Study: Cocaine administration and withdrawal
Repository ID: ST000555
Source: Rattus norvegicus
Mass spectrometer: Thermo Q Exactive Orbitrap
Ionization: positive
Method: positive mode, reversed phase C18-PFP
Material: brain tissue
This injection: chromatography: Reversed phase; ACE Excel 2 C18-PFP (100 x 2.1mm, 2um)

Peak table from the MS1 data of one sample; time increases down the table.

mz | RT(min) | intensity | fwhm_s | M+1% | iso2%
219.2 | 3.94 | 4.3e4 | 3 | - | -
317.2 | 3.94 | 4.2e4 | 3 | - | -
821.8 | 3.94 | 4.1e4 | 3 | - | -
225.1 | 3.94 | 3.8e4 | 3 | - | -
101.2 | 3.94 | 3.6e4 | 36 | - | -
830.5 | 3.94 | 3.0e4 | 4 | 74 | -
824.1 | 3.94 | 3.0e4 | 3 | - | -
694.6 | 3.94 | 3.0e4 | 8 | - | -
841.3 | 3.94 | 3.0e4 | 2 | - | -
904.2 | 3.94 | 2.8e4 | 3 | - | -
535.9 | 3.95 | 4.4e4 | 3 | - | -
526.4 | 3.95 | 3.3e4 | 4 | - | -
716.5 | 3.95 | 2.8e4 | 3 | - | -
772.9 | 3.95 | 2.7e4 | 3 | - | -
242.0 | 3.97 | 5.6e4 | 2 | - | -
821.1 | 3.97 | 2.7e4 | 7 | - | -
558.0 | 3.98 | 6.2e4 | 2 | - | -
548.2 | 3.98 | 3.3e4 | 4 | - | -
546.9 | 3.98 | 7.6e4 | 2 | - | -
299.3 | 3.98 | 4.2e4 | 3 | - | -
538.3 | 3.98 | 3.8e4 | 3 | - | -
298.2 | 3.99 | 8.0e4 | 2 | - | -
791.6 | 3.99 | 2.9e4 | 7 | - | -
768.5 | 4.00 | 1.2e5 | 3 | 28 | -
428.4 | 4.00 | 3.1e4 | 3 | - | -
773.9 | 4.01 | 9.2e4 | 2 | 43 | -
775.9 | 4.01 | 6.1e4 | 3 | 51 | -
786.3 | 4.01 | 5.0e4 | 4 | - | -
787.4 | 4.01 | 4.7e4 | 3 | - | -
780.9 | 4.01 | 3.4e4 | 2 | - | -
789.1 | 4.01 | 3.3e4 | 4 | - | -
568.9 | 4.01 | 6.6e4 | 3 | - | -
570.3 | 4.01 | 3.9e4 | 2 | - | -
334.3 | 4.01 | 3.3e4 | 2 | - | -
936.6 | 4.01 | 3.1e4 | 4 | 65 | -
903.0 | 4.01 | 3.0e4 | 3 | 62 | -
974.5 | 4.01 | 3.0e4 | 3 | - | -
803.2 | 4.01 | 2.8e4 | 2 | 34 | -
580.0 | 4.02 | 5.3e4 | 2 | - | -
969.4 | 4.02 | 4.7e4 | 3 | 60 | -
391.1 | 4.02 | 4.3e4 | 3 | 34 | -
971.0 | 4.02 | 3.9e4 | 3 | 65 | -
560.3 | 4.02 | 3.4e4 | 2 | 52 | -
959.1 | 4.03 | 4.9e4 | 3 | 59 | -
954.1 | 4.03 | 3.5e4 | 2 | - | -
951.6 | 4.03 | 9.5e4 | 3 | 79 | -
764.3 | 4.04 | 4.6e4 | 3 | - | -
934.5 | 4.04 | 2.9e4 | 3 | - | -
996.3 | 4.04 | 2.9e4 | 4 | - | -
962.3 | 4.04 | 2.8e4 | 1 | - | -
917.1 | 4.05 | 4.9e4 | 3 | - | -
601.9 | 4.05 | 3.7e4 | 2 | 55 | -
592.4 | 4.05 | 2.9e4 | 3 | - | -
405.6 | 4.06 | 7.6e4 | 2 | - | -
591.0 | 4.06 | 6.7e4 | 2 | - | -
363.1 | 4.06 | 3.7e4 | 2 | 39 | -
407.4 | 4.06 | 3.3e4 | 2 | - | -
947.9 | 4.06 | 3.1e4 | 2 | - | -
949.4 | 4.06 | 2.7e4 | 6 | - | -
161.1 | 4.06 | 9.1e4 | 4 | - | -
129.2 | 4.06 | 7.4e4 | 3 | - | -
907.1 | 4.06 | 3.2e4 | 3 | - | -
300.3 | 4.07 | 5.4e4 | 3 | - | -
301.4 | 4.07 | 4.3e4 | 4 | - | -
420.4 | 4.08 | 1.2e5 | 2 | 13 | -
422.1 | 4.08 | 5.2e4 | 2 | - | -
613.0 | 4.08 | 5.2e4 | 2 | - | -
326.1 | 4.08 | 5.2e4 | 5 | - | -
331.2 | 4.08 | 5.0e4 | 6 | - | -
208.9 | 4.08 | 4.6e4 | 36 | - | -
403.3 | 4.08 | 3.7e4 | 2 | 44 | -
302.2 | 4.08 | 3.7e4 | 4 | - | -
855.9 | 4.08 | 3.3e4 | 2 | - | -
604.3 | 4.08 | 3.2e4 | 2 | - | -
614.3 | 4.08 | 3.1e4 | 2 | - | -
414.7 | 4.08 | 3.0e4 | 2 | - | -
925.2 | 4.08 | 2.9e4 | 7 | - | -
278.1 | 4.09 | 3.3e4 | 3 | - | -
360.2 | 4.10 | 3.5e4 | 3 | 40 | -
868.6 | 4.10 | 3.2e4 | 3 | - | -
890.0 | 4.10 | 2.9e4 | 4 | - | -
846.1 | 4.10 | 9.4e4 | 3 | 76 | -
840.9 | 4.10 | 9.3e4 | 3 | 33 | 20
852.5 | 4.10 | 3.7e4 | 4 | - | -
927.6 | 4.10 | 3.2e4 | 1 | - | -
858.3 | 4.10 | 3.1e4 | 4 | 87 | -
955.8 | 4.11 | 7.0e4 | 2 | - | -
635.0 | 4.11 | 4.9e4 | 2 | - | -
915.7 | 4.11 | 4.4e4 | 2 | 77 | -
646.0 | 4.11 | 4.2e4 | 3 | - | -
981.3 | 4.11 | 3.7e4 | 3 | - | -
818.3 | 4.11 | 3.3e4 | 3 | - | -
228.1 | 4.11 | 3.3e4 | 12 | - | -
429.3 | 4.11 | 3.1e4 | 3 | - | -
859.5 | 4.11 | 3.1e4 | 5 | 58 | -
643.4 | 4.12 | 1.2e5 | 2 | - | -
908.4 | 4.12 | 9.1e4 | 3 | - | -
644.2 | 4.12 | 9.0e4 | 2 | - | -
812.9 | 4.12 | 6.3e4 | 2 | - | -
913.8 | 4.12 | 5.3e4 | 4 | - | -
879.4 | 4.12 | 4.8e4 | 3 | 29 | -
436.7 | 4.12 | 4.6e4 | 3 | 35 | -
745.5 | 4.12 | 4.2e4 | 3 | - | -
927.1 | 4.12 | 3.6e4 | 2 | - | -
750.7 | 4.12 | 3.4e4 | 5 | - | -
893.9 | 4.12 | 3.1e4 | 4 | 79 | -
332.2 | 4.12 | 3.0e4 | 5 | - | -
418.2 | 4.12 | 2.9e4 | 1 | - | -
975.5 | 4.12 | 5.2e4 | 4 | 54 | -
873.5 | 4.12 | 4.9e4 | 3 | 46 | -
961.0 | 4.12 | 3.9e4 | 3 | - | -
974.2 | 4.12 | 3.2e4 | 1 | - | -
834.2 | 4.12 | 2.9e4 | 3 | - | -
426.3 | 4.13 | 6.0e4 | 3 | 31 | -
438.4 | 4.14 | 5.9e4 | 2 | - | -
729.9 | 4.14 | 5.3e4 | 3 | 38 | -
346.2 | 4.14 | 4.9e4 | 3 | - | -
901.0 | 4.14 | 4.1e4 | 4 | - | -
432.3 | 4.14 | 4.0e4 | 3 | - | -
668.0 | 4.14 | 3.9e4 | 1 | - | -
444.1 | 4.14 | 3.7e4 | 3 | - | -
445.1 | 4.14 | 3.6e4 | 2 | - | -
298.2 | 4.15 | 6.0e4 | 3 | - | -
315.0 | 4.15 | 5.9e4 | 3 | - | -
299.3 | 4.15 | 4.9e4 | 3 | - | -
316.1 | 4.15 | 4.7e4 | 3 | - | -
887.9 | 4.15 | 3.1e4 | 4 | - | -
977.2 | 4.15 | 2.9e4 | 5 | - | -
314.2 | 4.15 | 2.9e4 | 8 | - | -
893.4 | 4.16 | 4.0e4 | 2 | - | -
902.3 | 4.16 | 3.3e4 | 3 | 80 | -
885.9 | 4.16 | 3.2e4 | 3 | - | -
830.4 | 4.16 | 3.1e4 | 6 | - | -
964.5 | 4.16 | 3.1e4 | 4 | - | -
871.0 | 4.16 | 2.9e4 | 3 | - | -
897.6 | 4.16 | 2.8e4 | 3 | 52 | -
810.9 | 4.17 | 7.8e4 | 3 | - | -
995.8 | 4.17 | 7.0e4 | 2 | 34 | -
224.2 | 4.17 | 6.1e4 | 3 | - | -
453.3 | 4.17 | 6.1e4 | 3 | - | -
466.1 | 4.17 | 5.9e4 | 2 | 33 | -
884.4 | 4.17 | 5.9e4 | 2 | - | -
447.4 | 4.17 | 4.4e4 | 2 | - | -
877.5 | 4.17 | 3.8e4 | 4 | - | -
892.4 | 4.17 | 3.2e4 | 2 | - | -
811.7 | 4.17 | 1.0e5 | 3 | 36 | -
805.7 | 4.17 | 6.1e4 | 3 | - | -
928.0 | 4.17 | 5.9e4 | 4 | - | -
806.5 | 4.17 | 5.9e4 | 4 | 35 | -
813.8 | 4.17 | 4.7e4 | 3 | 25 | -
936.4 | 4.17 | 3.9e4 | 5 | - | -
824.8 | 4.17 | 3.3e4 | 3 | - | -
888.7 | 4.17 | 3.3e4 | 2 | 71 | -
851.8 | 4.17 | 3.2e4 | 2 | - | -
827.9 | 4.17 | 2.8e4 | 3 | - | -
806.1 | 4.18 | 9.1e4 | 3 | 22 | -
687.2 | 4.18 | 5.9e4 | 4 | - | -
829.2 | 4.18 | 3.8e4 | 2 | - | -
882.5 | 4.18 | 2.8e4 | 4 | - | -
963.3 | 4.18 | 2.7e4 | 4 | - | -
940.0 | 4.19 | 4.9e4 | 5 | - | -
941.0 | 4.19 | 4.7e4 | 2 | - | -
869.6 | 4.19 | 4.4e4 | 3 | - | -
885.3 | 4.19 | 3.6e4 | 3 | - | -
86.5 | 4.19 | 3.0e4 | 5 | - | -
709.5 | 4.20 | 1.2e5 | 2 | 20 | -
933.5 | 4.20 | 1.1e5 | 3 | 27 | 27
865.1 | 4.20 | 8.2e4 | 4 | 25 | 28
938.6 | 4.20 | 7.5e4 | 4 | 80 | -
480.8 | 4.20 | 6.9e4 | 2 | 24 | -
286.2 | 4.20 | 6.4e4 | 3 | - | -
294.3 | 4.20 | 5.4e4 | 3 | - | -
467.7 | 4.20 | 5.3e4 | 3 | - | -
953.5 | 4.20 | 4.5e4 | 5 | 65 | -
887.1 | 4.20 | 4.5e4 | 2 | - | -
461.8 | 4.20 | 4.3e4 | 4 | 46 | -
948.7 | 4.20 | 4.1e4 | 4 | - | -
926.3 | 4.20 | 3.8e4 | 4 | - | -
976.3 | 4.20 | 3.8e4 | 2 | - | -
941.5 | 4.20 | 3.5e4 | 3 | - | -
945.4 | 4.20 | 3.3e4 | 4 | - | -
959.7 | 4.20 | 3.3e4 | 3 | 62 | -
883.5 | 4.20 | 3.2e4 | 5 | - | -
824.1 | 4.20 | 3.1e4 | 1 | - | -
285.2 | 4.20 | 3.0e4 | 11 | - | -
287.2 | 4.20 | 2.8e4 | 5 | - | -
894.0 | 4.20 | 2.8e4 | 2 | - | -
864.6 | 4.20 | 8.8e4 | 4 | 85 | -
473.5 | 4.20 | 6.2e4 | 3 | 46 | -
462.1 | 4.20 | 5.7e4 | 2 | 35 | -
938.3 | 4.20 | 4.3e4 | 3 | - | -
886.3 | 4.20 | 4.2e4 | 3 | - | -
949.9 | 4.21 | 4.5e4 | 3 | 80 | -
937.5 | 4.21 | 4.1e4 | 3 | - | -
946.8 | 4.21 | 3.8e4 | 5 | - | -
964.9 | 4.21 | 3.6e4 | 7 | - | -
814.4 | 4.21 | 2.8e4 | 5 | - | -
999.7 | 4.22 | 7.0e4 | 3 | - | -
997.7 | 4.22 | 4.3e4 | 3 | - | -
947.6 | 4.22 | 4.2e4 | 3 | - | -
958.8 | 4.22 | 2.9e4 | 5 | - | -
999.3 | 4.22 | 8.9e4 | 3 | - | -
482.4 | 4.22 | 7.8e4 | 2 | 23 | -
488.1 | 4.22 | 6.8e4 | 2 | - | -
495.3 | 4.22 | 5.3e4 | 3 | - | -
873.2 | 4.22 | 4.5e4 | 3 | - | -
495.8 | 4.22 | 4.4e4 | 2 | - | -
489.2 | 4.22 | 3.8e4 | 2 | - | -
767.4 | 4.22 | 3.2e4 | 3 | - | -
493.4 | 4.23 | 7.4e4 | 3 | - | -
476.3 | 4.23 | 4.4e4 | 4 | - | -
914.1 | 4.24 | 5.7e4 | 5 | - | -
175.0 | 4.24 | 5.2e4 | 54 | - | -
504.1 | 4.24 | 3.2e4 | 4 | - | -
862.3 | 4.24 | 2.9e4 | 2 | - | -
497.1 | 4.25 | 9.5e4 | 2 | 17 | -
753.6 | 4.25 | 8.8e4 | 2 | 35 | -
510.1 | 4.25 | 8.1e4 | 2 | - | -
502.7 | 4.25 | 6.6e4 | 2 | - | -
914.5 | 4.25 | 3.6e4 | 5 | - | -
913.6 | 4.25 | 3.1e4 | 4 | - | -
810.7 | 4.25 | 6.2e4 | 2 | - | -
503.6 | 4.25 | 6.1e4 | 2 | - | -
981.5 | 4.25 | 5.0e4 | 2 | - | -
916.6 | 4.25 | 4.5e4 | 6 | 86 | -
891.2 | 4.25 | 3.4e4 | 2 | - | -
899.2 | 4.26 | 6.3e4 | 4 | - | -
982.7 | 4.26 | 5.6e4 | 3 | 95 | -
784.3 | 4.26 | 3.4e4 | 4 | - | -
510.7 | 4.26 | 3.0e4 | 3 | - | -
511.8 | 4.27 | 7.2e4 | 3 | 26 | -
517.5 | 4.27 | 7.0e4 | 3 | - | -
775.5 | 4.27 | 6.8e4 | 3 | - | -
518.6 | 4.27 | 4.9e4 | 1 | 29 | -
985.1 | 4.27 | 8.1e4 | 3 | 70 | -
885.4 | 4.27 | 7.4e4 | 3 | - | -
989.9 | 4.27 | 6.6e4 | 3 | 54 | -
524.7 | 4.27 | 6.4e4 | 2 | 43 | -
506.4 | 4.27 | 4.6e4 | 2 | - | -
993.0 | 4.27 | 4.3e4 | 4 | 90 | -
995.0 | 4.27 | 3.9e4 | 1 | - | -
329.3 | 4.27 | 3.6e4 | 8 | - | -
775.1 | 4.27 | 3.3e4 | 4 | - | -
505.7 | 4.27 | 3.1e4 | 4 | - | -
776.0 | 4.27 | 3.0e4 | 2 | - | -
979.2 | 4.28 | 1.2e5 | 3 | 45 | 28
978.2 | 4.28 | 9.2e4 | 3 | - | -
307.2 | 4.28 | 6.5e4 | 2 | 29 | -
869.5 | 4.28 | 5.3e4 | 3 | - | -
989.1 | 4.28 | 4.8e4 | 4 | - | -
324.0 | 4.28 | 3.6e4 | 4 | 35 | 25
526.2 | 4.28 | 3.4e4 | 4 | 42 | 29
924.4 | 4.28 | 3.0e4 | 3 | - | -
539.4 | 4.29 | 8.1e4 | 3 | - | -
520.7 | 4.29 | 6.4e4 | 2 | 22 | -
533.0 | 4.29 | 6.1e4 | 2 | 22 | -
895.3 | 4.29 | 6.0e4 | 3 | - | -
526.6 | 4.29 | 5.8e4 | 4 | - | -
791.2 | 4.29 | 4.8e4 | 3 | - | -
975.4 | 4.29 | 4.5e4 | 4 | - | -
940.7 | 4.29 | 3.9e4 | 4 | - | -
861.6 | 4.29 | 3.8e4 | 2 | - | -
797.7 | 4.29 | 3.5e4 | 3 | - | -
912.3 | 4.29 | 3.4e4 | 3 | - | -
532.1 | 4.30 | 5.9e4 | 2 | - | -
929.0 | 4.30 | 4.7e4 | 4 | - | -
798.9 | 4.30 | 8.6e4 | 1 | - | -
884.8 | 4.30 | 7.6e4 | 5 | - | -
969.1 | 4.30 | 6.7e4 | 2 | - | -
864.4 | 4.30 | 6.4e4 | 2 | - | -
814.9 | 4.30 | 4.3e4 | 2 | - | -
913.4 | 4.31 | 9.8e4 | 3 | - | -
800.2 | 4.31 | 7.2e4 | 2 | - | -
865.6 | 4.31 | 6.2e4 | 1 | - | -
960.6 | 4.31 | 5.5e4 | 1 | - | -
812.6 | 4.31 | 5.4e4 | 2 | - | -
833.5 | 4.31 | 5.1e4 | 2 | - | -
881.2 | 4.31 | 5.1e4 | 2 | - | -
819.7 | 4.31 | 5.0e4 | 2 | - | -
857.9 | 4.31 | 4.4e4 | 2 | - | -
554.0 | 4.32 | 9.1e4 | 3 | - | -
546.9 | 4.32 | 8.9e4 | 2 | 45 | 15
921.6 | 4.32 | 8.5e4 | 3 | - | -
992.6 | 4.32 | 8.4e4 | 2 | - | -
541.0 | 4.32 | 8.0e4 | 2 | 34 | -
947.8 | 4.32 | 6.3e4 | 6 | - | -
989.8 | 4.32 | 6.2e4 | 3 | - | -
944.0 | 4.32 | 5.0e4 | 3 | - | -
810.4 | 4.32 | 4.3e4 | 2 | - | -
853.9 | 4.32 | 4.3e4 | 3 | - | -
956.9 | 4.32 | 3.0e4 | 2 | - | -
897.2 | 4.32 | 9.1e4 | 3 | - | -
850.7 | 4.32 | 8.2e4 | 2 | - | -
954.3 | 4.32 | 7.0e4 | 3 | - | -
903.4 | 4.32 | 5.8e4 | 3 | - | -
834.8 | 4.32 | 5.4e4 | 2 | 67 | -
160.3 | 4.32 | 5.0e4 | 10 | - | -
554.3 | 4.32 | 4.5e4 | 3 | - | -
999.5 | 4.32 | 4.1e4 | 2 | - | -
131.4 | 4.32 | 2.8e4 | 4 | - | -
953.7 | 4.33 | 9.8e4 | 5 | - | -
555.7 | 4.33 | 9.0e4 | 2 | - | -
569.0 | 4.33 | 6.4e4 | 3 | - | -
844.6 | 4.33 | 6.2e4 | 2 | - | -
841.6 | 4.33 | 5.2e4 | 3 | 47 | -
820.8 | 4.33 | 4.9e4 | 3 | - | -
985.5 | 4.33 | 4.8e4 | 5 | - | -
872.9 | 4.33 | 3.4e4 | 4 | - | -
957.8 | 4.33 | 3.4e4 | 2 | 93 | -
550.1 | 4.34 | 6.2e4 | 3 | - | -
562.3 | 4.34 | 6.0e4 | 2 | - | -
883.6 | 4.34 | 5.0e4 | 5 | - | -
561.2 | 4.34 | 4.7e4 | 3 | - | -
953.2 | 4.34 | 4.4e4 | 2 | - | -
951.2 | 4.34 | 3.9e4 | 3 | - | -
963.5 | 4.34 | 3.4e4 | 3 | - | -
842.1 | 4.34 | 3.1e4 | 5 | - | -
791.8 | 4.34 | 6.2e4 | 3 | 21 | -
801.3 | 4.34 | 5.2e4 | 2 | - | -
808.8 | 4.34 | 4.9e4 | 3 | - | -
568.0 | 4.34 | 4.6e4 | 2 | - | -
941.0 | 4.34 | 4.3e4 | 5 | - | -
200.9 | 4.35 | 8.5e4 | 38 | - | -
576.2 | 4.35 | 7.0e4 | 2 | 56 | -
570.5 | 4.35 | 5.2e4 | 3 | - | -
840.4 | 4.35 | 5.0e4 | 3 | - | -
564.5 | 4.35 | 4.0e4 | 3 | - | -
949.8 | 4.35 | 3.8e4 | 4 | - | -
940.3 | 4.35 | 3.8e4 | 4 | - | -
875.0 | 4.35 | 3.5e4 | 10 | - | -
578.1 | 4.35 | 3.3e4 | 2 | - | -
89.3 | 4.35 | 2.8e4 | 7 | - | -
934.6 | 4.36 | 7.6e4 | 2 | - | -
242.1 | 4.36 | 7.4e4 | 3 | 25 | -
984.6 | 4.36 | 5.8e4 | 7 | - | -
863.2 | 4.36 | 5.7e4 | 3 | - | -
565.1 | 4.36 | 3.5e4 | 4 | - | -
241.4 | 4.36 | 3.0e4 | 4 | - | -
987.6 | 4.37 | 9.9e4 | 3 | 86 | -
974.9 | 4.37 | 8.4e4 | 3 | - | -
948.0 | 4.37 | 7.0e4 | 3 | 64 | -
585.1 | 4.37 | 6.6e4 | 2 | - | -
995.9 | 4.37 | 6.5e4 | 3 | 99 | -
965.8 | 4.37 | 6.3e4 | 3 | - | -
831.0 | 4.37 | 5.3e4 | 1 | - | -
932.9 | 4.37 | 5.2e4 | 4 | - | -
936.9 | 4.37 | 4.2e4 | 3 | - | -
942.4 | 4.37 | 4.1e4 | 3 | 88 | -
868.7 | 4.37 | 3.7e4 | 3 | - | -
855.0 | 4.37 | 3.7e4 | 3 | - | -
865.9 | 4.37 | 3.4e4 | 3 | - | -
745.8 | 4.37 | 2.9e4 | 2 | - | -
929.7 | 4.37 | 9.8e4 | 4 | 67 | -
927.8 | 4.37 | 7.5e4 | 4 | 86 | -
816.3 | 4.37 | 6.8e4 | 3 | - | -
590.8 | 4.37 | 6.4e4 | 2 | 36 | -
944.4 | 4.37 | 5.2e4 | 3 | - | -
866.5 | 4.37 | 4.7e4 | 2 | 85 | -
969.8 | 4.37 | 4.6e4 | 3 | - | -
943.0 | 4.37 | 2.8e4 | 4 | - | -
928.3 | 4.38 | 8.1e4 | 4 | - | -
935.3 | 4.38 | 7.0e4 | 4 | 75 | -
852.1 | 4.38 | 6.4e4 | 2 | - | -
995.2 | 4.38 | 5.9e4 | 4 | - | -
994.1 | 4.38 | 5.7e4 | 3 | - | -
933.9 | 4.38 | 5.4e4 | 3 | - | -
968.3 | 4.38 | 5.2e4 | 4 | - | -
937.7 | 4.38 | 4.6e4 | 5 | 90 | -
454.3 | 4.38 | 4.1e4 | 3 | - | -
960.0 | 4.38 | 3.1e4 | 4 | - | -
998.1 | 4.39 | 7.8e4 | 3 | 86 | -
926.6 | 4.39 | 7.0e4 | 4 | - | -
463.1 | 4.39 | 5.8e4 | 3 | - | -
939.7 | 4.39 | 5.7e4 | 2 | - | -
600.0 | 4.39 | 4.9e4 | 3 | - | -
606.1 | 4.39 | 4.3e4 | 2 | - | -
933.4 | 4.39 | 3.9e4 | 3 | - | -
594.0 | 4.39 | 3.1e4 | 4 | - | -
765.1 | 4.39 | 2.9e4 | 4 | - | -
605.0 | 4.39 | 2.8e4 | 2 | - | -
903.6 | 4.40 | 4.2e4 | 4 | - | -
972.6 | 4.40 | 3.7e4 | 4 | - | -
626.4 | 4.40 | 9.4e4 | 2 | 32 | -
473.9 | 4.40 | 6.0e4 | 2 | - | -
620.2 | 4.40 | 4.2e4 | 3 | - | -
790.3 | 4.40 | 3.8e4 | 6 | - | -
475.1 | 4.40 | 3.7e4 | 3 | - | -
625.9 | 4.41 | 1.0e5 | 2 | 30 | -
976.3 | 4.42 | 8.1e4 | 6 | 55 | -
485.2 | 4.42 | 7.2e4 | 3 | 50 | -
614.4 | 4.42 | 4.5e4 | 3 | - | -
992.1 | 4.42 | 4.2e4 | 3 | 69 | -
642.3 | 4.42 | 3.7e4 | 1 | - | -
472.2 | 4.42 | 3.2e4 | 2 | - | -
476.3 | 4.42 | 3.0e4 | 3 | - | -
640.5 | 4.43 | 7.9e4 | 3 | 31 | -
808.5 | 4.43 | 7.8e4 | 3 | - | -
970.7 | 4.43 | 6.5e4 | 4 | - | -
634.8 | 4.43 | 5.9e4 | 2 | - | -
629.1 | 4.43 | 3.6e4 | 2 | - | -
